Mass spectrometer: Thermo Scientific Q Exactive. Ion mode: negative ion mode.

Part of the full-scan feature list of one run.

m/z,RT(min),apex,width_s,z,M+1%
437.239,4.43,4.8e4,12,-,-
393.213,4.43,4.7e4,11,-,-
345.155,4.43,3.9e4,15,-,-
156.067,4.43,3.8e4,46,-,-
449.239,4.43,3.6e4,8,-,-
389.218,4.43,3.4e4,11,-,-
255.124,4.43,3.2e4,4,-,-
123.963,4.44,3.6e5,5,-,-
198.075,4.44,3.1e5,29,-,-
113.061,4.44,2.7e5,12,-,-
185.082,4.44,2.2e5,139,-,-
143.991,4.44,2.1e5,14,-,-
97.066,4.44,2.0e5,19,-,-
177.077,4.44,1.9e5,30,-,-
265.075,4.44,1.6e5,11,-,-
159.887,4.44,1.6e5,12,-,-
217.108,4.44,1.3e5,13,-,-
161.082,4.44,1.2e5,35,-,-
363.202,4.44,1.0e5,8,-,-
147.066,4.44,9.1e4,13,-,-
301.166,4.44,8.1e4,24,-,-
299.150,4.44,7.1e4,11,-,-
375.202,4.44,6.6e4,10,-,-
139.015,4.44,6.2e4,21,-,-
139.076,4.44,6.1e4,15,-,-
180.033,4.44,6.1e4,11,-,-
357.192,4.44,5.6e4,9,-,-
212.059,4.44,5.5e4,11,-,-
419.228,4.44,5.0e4,9,-,-
319.176,4.44,4.6e4,11,-,-
426.198,4.44,4.6e4,16,-,-
196.011,4.44,4.5e4,13,-,-
403.234,4.44,4.3e4,11,-,-
259.155,4.44,4.3e4,11,-,-
331.140,4.44,4.1e4,12,-,-
433.244,4.44,4.1e4,8,-,-
170.082,4.44,3.9e4,34,-,-
153.031,4.44,3.8e4,92,-,-
280.957,4.44,3.7e4,11,-,-
287.150,4.44,3.7e4,12,-,-
263.150,4.44,3.5e4,6,-,-
199.009,4.44,3.4e4,35,-,-
80.965,4.44,3.4e4,9,-,-
200.093,4.44,3.4e4,9,-,-
165.067,4.44,3.3e4,33,-,-
359.208,4.44,3.2e4,8,-,-
134.866,4.45,3.8e5,53,-,-
259.118,4.45,3.0e5,34,1,15
138.020,4.45,2.8e5,179,-,-
151.040,4.45,1.9e5,183,-,-
121.031,4.45,1.6e5,152,-,-
203.092,4.45,1.2e5,25,-,-
215.051,4.45,1.1e5,11,-,-
241.108,4.45,1.1e5,8,-,-
333.155,4.45,1.0e5,9,-,-
291.145,4.45,1.0e5,39,-,-
219.087,4.45,8.2e4,16,-,-
187.003,4.45,7.7e4,9,-,-
331.176,4.45,7.6e4,11,-,-
82.041,4.45,7.5e4,180,-,-
198.954,4.45,7.3e4,14,-,-
163.024,4.45,7.2e4,9,-,-
281.108,4.45,6.8e4,14,-,-
361.187,4.45,6.5e4,11,-,-
321.155,4.45,6.3e4,8,-,-
315.145,4.45,5.8e4,11,-,-
271.119,4.45,5.0e4,13,-,-
352.213,4.45,4.7e4,8,-,-
329.160,4.45,4.6e4,9,-,-
235.118,4.45,4.3e4,12,-,-
377.218,4.45,4.2e4,4,-,-
373.187,4.45,4.2e4,13,-,-
345.192,4.45,3.9e4,11,-,-
289.166,4.45,3.8e4,9,-,-
84.022,4.45,3.6e4,17,-,-
283.155,4.45,3.6e4,10,-,-
417.213,4.45,3.6e4,5,-,-
185.093,4.45,3.6e4,10,-,-
359.171,4.45,3.4e4,8,-,-
125.014,4.45,3.4e4,9,-,-
140.072,4.45,3.3e4,9,-,-
154.051,4.45,3.3e4,22,-,-
294.179,4.45,3.3e4,9,-,-
277.129,4.45,1.8e5,18,-,-
231.087,4.45,1.5e5,79,-,-
190.036,4.45,1.3e5,8,-,-
123.057,4.45,1.3e5,126,-,-
273.134,4.45,1.2e5,13,-,-
459.327,4.45,1.1e5,14,1,39
289.129,4.45,1.0e5,17,-,-
117.069,4.45,1.0e5,15,-,-
129.019,4.45,9.7e4,41,-,-
305.160,4.45,9.5e4,11,-,-
275.150,4.45,7.5e4,12,-,-
137.991,4.45,7.5e4,41,-,-
137.061,4.45,7.3e4,11,-,-
335.171,4.45,7.1e4,19,-,-
349.187,4.45,5.9e4,9,-,-
261.134,4.45,5.1e4,11,-,-
405.213,4.45,5.0e4,8,-,-
219.124,4.45,4.1e4,13,-,-
230.103,4.45,3.9e4,11,-,-
254.106,4.45,3.7e4,8,-,-
139.051,4.45,3.6e4,15,-,-
245.139,4.45,3.6e4,18,-,-
225.113,4.45,3.6e4,22,-,-
303.181,4.45,3.6e4,8,-,-
343.176,4.45,3.4e4,6,-,-
213.113,4.45,3.4e4,23,-,-
224.166,4.45,3.4e4,12,-,-
110.976,4.45,3.2e4,9,-,-
123.964,4.46,3.3e5,4,-,-
140.964,4.46,2.4e5,4,-,-
135.971,4.46,1.8e5,39,-,-
113.025,4.46,1.2e5,133,-,-
102.020,4.46,1.0e5,12,-,-
243.124,4.46,9.3e4,50,-,-
166.051,4.46,5.9e4,17,-,-
303.145,4.46,5.7e4,18,-,-
236.096,4.46,5.2e4,14,-,-
321.192,4.46,4.8e4,9,-,-
150.921,4.46,4.8e4,8,-,-
212.031,4.46,4.0e4,14,-,-
168.030,4.46,3.8e4,34,-,-
176.984,4.46,3.6e4,33,-,-
96.009,4.46,3.3e4,29,-,-
442.193,4.46,3.3e4,14,-,-
231.124,4.46,3.2e4,10,-,-
227.092,4.46,3.2e4,9,-,-
208.985,4.47,3.6e5,50,-,-
109.041,4.47,1.3e5,179,-,-
164.042,4.47,7.0e4,40,-,-
148.906,4.48,1.5e5,10,-,-
191.020,4.48,9.9e4,49,-,-
85.004,4.48,5.1e4,25,-,-
103.025,4.48,4.7e4,52,-,-
140.963,4.49,3.0e5,7,-,-
161.885,4.49,5.0e4,11,-,-
83.050,4.49,4.5e4,4,-,-
120.987,4.49,4.0e4,74,-,-
146.908,4.51,3.2e5,82,-,-
101.981,4.51,3.6e4,27,-,-
148.906,4.53,1.4e5,61,-,-
179.919,4.55,4.5e4,51,-,-
182.922,4.57,1.4e5,20,-,-
74.024,4.57,6.5e4,17,-,-
514.672,4.57,3.2e4,12,-,-
141.071,4.58,2.9e5,7,-,-
311.975,4.60,3.7e4,25,-,-
254.982,4.61,1.5e5,33,-,-
182.921,4.61,1.3e5,5,-,-
114.936,4.62,1.6e5,8,-,-
105.046,4.62,3.3e4,41,-,-
254.015,4.63,3.5e4,38,-,-
302.155,4.64,9.6e4,14,-,-
525.664,4.64,6.1e4,10,-,-
288.013,4.66,6.2e4,48,-,-
83.050,4.67,3.9e4,11,-,-
275.108,4.68,3.5e4,18,-,-
182.921,4.69,1.6e5,8,-,-
160.935,4.70,1.9e5,59,-,-
184.919,4.71,7.0e4,64,-,-
239.087,4.71,3.2e4,12,-,-
310.091,4.73,2.3e5,13,-,-
513.664,4.74,4.0e4,15,-,-
159.939,4.75,7.0e4,54,-,-
501.664,4.75,3.7e4,10,-,-
140.964,4.76,2.7e5,12,-,-
423.175,4.77,3.6e4,16,-,-
146.046,4.79,9.1e4,21,-,-
182.921,4.80,1.4e5,3,-,-
140.963,4.81,2.9e5,7,-,-
114.936,4.82,1.6e5,11,-,-
182.921,4.84,1.4e5,4,-,-
242.052,4.85,5.0e4,36,-,-
299.069,4.85,3.7e4,39,-,-
246.056,4.86,6.6e4,38,-,-
91.031,4.86,4.9e4,12,-,-
248.198,4.87,5.5e4,14,-,-
114.936,4.89,1.5e5,4,-,-
204.970,4.91,4.3e4,13,-,-
261.067,4.95,6.7e4,38,-,-
134.036,4.95,3.6e4,44,-,-
114.936,4.97,1.5e5,3,-,-
187.107,4.97,3.3e4,122,-,-
182.921,4.99,1.4e5,10,-,-
204.970,4.99,4.2e4,5,-,-
371.053,5.01,3.3e4,20,-,-
140.964,5.02,2.6e5,4,-,-
120.987,5.02,3.6e4,24,-,-
461.148,5.06,3.7e4,27,-,-
83.050,5.06,3.5e4,11,-,-
91.031,5.07,5.7e4,11,-,-
243.082,5.07,5.5e4,36,-,-
173.956,5.09,8.2e4,67,-,-
159.869,5.09,7.5e4,62,-,-
156.027,5.09,6.7e4,33,-,-
171.958,5.10,1.9e5,65,-,-
114.936,5.10,1.7e5,8,-,-
182.921,5.10,1.4e5,8,-,-
